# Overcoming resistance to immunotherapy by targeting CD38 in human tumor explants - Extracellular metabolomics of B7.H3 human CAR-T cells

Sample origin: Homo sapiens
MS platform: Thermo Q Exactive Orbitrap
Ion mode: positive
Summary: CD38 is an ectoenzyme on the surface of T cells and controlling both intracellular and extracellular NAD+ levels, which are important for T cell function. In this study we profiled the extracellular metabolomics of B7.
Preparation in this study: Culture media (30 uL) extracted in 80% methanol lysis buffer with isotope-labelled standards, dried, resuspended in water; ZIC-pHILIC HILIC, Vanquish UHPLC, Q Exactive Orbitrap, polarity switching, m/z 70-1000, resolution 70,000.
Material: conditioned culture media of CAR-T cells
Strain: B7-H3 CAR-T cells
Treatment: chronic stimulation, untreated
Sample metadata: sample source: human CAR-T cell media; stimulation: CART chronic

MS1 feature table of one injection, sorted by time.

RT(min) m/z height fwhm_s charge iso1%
7.89 307.065 4.0e5 16 - -
7.91 550.195 1.3e6 14 1 25
7.91 202.071 1.2e6 18 - -
7.91 141.066 1.0e6 22 - -
7.91 717.823 5.5e5 21 2 98
7.91 257.027 5.4e5 14 - -
7.91 258.097 4.5e5 29 - -
7.91 257.150 4.5e5 32 - -
7.91 532.184 4.3e5 12 - -
7.91 367.097 3.9e5 9 - -
7.91 162.098 3.8e5 13 - -
7.93 134.081 3.4e6 8 1 7
7.93 215.066 1.7e6 26 - -
7.93 89.035 1.2e6 13 - -
7.93 206.045 4.5e5 14 - -
7.93 549.199 4.2e5 7 - -
7.93 239.114 3.3e5 15 - -
7.95 391.182 2.6e6 13 1 17
7.95 264.127 1.8e6 14 - -
7.95 273.108 1.2e6 31 - -
7.95 172.116 6.3e5 62 - -
7.95 451.173 6.3e5 13 - -
7.95 197.056 5.1e5 26 - -
7.95 261.121 4.9e5 22 - -
7.95 356.088 4.8e5 10 - -
7.95 312.110 4.1e5 15 - -
7.95 200.103 3.6e5 17 - -
7.95 235.081 3.6e5 24 - -
7.95 376.085 3.3e5 25 - -
7.97 244.079 7.8e5 15 - -
7.97 175.098 6.8e5 15 - -
7.97 379.121 5.3e5 8 - -
7.97 270.145 3.7e5 14 - -
7.99 309.127 1.6e6 7 - -
7.99 155.043 1.2e6 18 - -
7.99 403.230 8.2e5 12 - -
7.99 97.029 4.4e5 20 - -
7.99 218.114 3.7e5 17 - -
7.99 314.135 3.5e5 31 - -
8.01 276.144 3.4e6 10 1 14
8.01 155.082 1.4e6 23 - -
8.01 175.118 1.1e6 12 - -
8.01 277.089 7.6e5 12 - -
8.01 281.030 4.2e5 16 - -
8.01 573.053 4.1e5 20 - -
8.01 224.059 3.8e5 24 - -
8.01 205.097 3.5e5 44 - -
8.02 406.080 1.6e6 14 - -
8.02 156.102 1.0e6 15 - -
8.02 469.080 7.2e5 16 - -
8.02 488.178 4.4e5 14 - -
8.04 204.087 3.1e6 18 1 8
8.04 579.152 2.2e6 12 1 22
8.04 145.050 2.2e6 15 - -
8.04 176.105 1.4e6 14 - -
8.04 578.155 1.2e6 10 - -
8.04 129.102 1.2e6 14 - -
8.04 362.086 8.8e5 9 - -
8.04 163.060 5.4e5 16 - -
8.04 286.140 5.4e5 20 - -
8.04 392.167 5.1e5 13 - -
8.04 166.071 5.1e5 30 - -
8.04 402.081 4.4e5 14 - -
8.04 255.098 4.2e5 21 - -
8.04 262.092 3.9e5 13 - -
8.04 115.087 3.9e5 22 - -
8.04 449.127 3.9e5 12 - -
8.04 574.196 3.8e5 15 - -
8.04 601.134 3.7e5 12 - -
8.04 219.027 3.5e5 12 - -
8.04 192.102 3.2e5 29 - -
8.06 112.076 3.4e6 15 1 6
8.06 147.022 3.4e6 18 - -
8.06 243.098 1.8e6 13 1 12
8.06 127.039 1.6e6 15 - -
8.06 85.028 1.5e6 16 - -
8.06 197.090 1.5e6 16 - -
8.06 495.076 1.3e6 15 - -
8.06 302.071 1.3e6 21 - -
8.06 413.084 1.2e6 15 - -
8.06 490.121 9.6e5 17 - -
8.06 195.038 9.2e5 10 - -
8.06 368.136 8.3e5 13 - -
8.06 595.126 7.2e5 13 - -
8.06 250.051 6.7e5 32 - -
8.06 294.155 6.7e5 31 - -
8.06 494.080 6.6e5 16 - -
8.06 216.098 6.5e5 10 - -
8.06 207.098 6.3e5 10 - -
8.06 462.153 5.5e5 13 - -
8.06 489.124 5.1e5 16 - -
8.06 174.040 4.8e5 35 - -
8.06 376.102 4.4e5 10 - -
8.06 520.145 4.4e5 8 - -
8.06 242.284 3.8e5 15 - -
8.06 297.078 3.7e5 13 - -
8.06 305.146 3.6e5 12 - -
8.06 511.050 3.4e5 16 - -
8.06 188.053 3.4e5 7 - -
8.06 198.097 3.2e5 14 - -
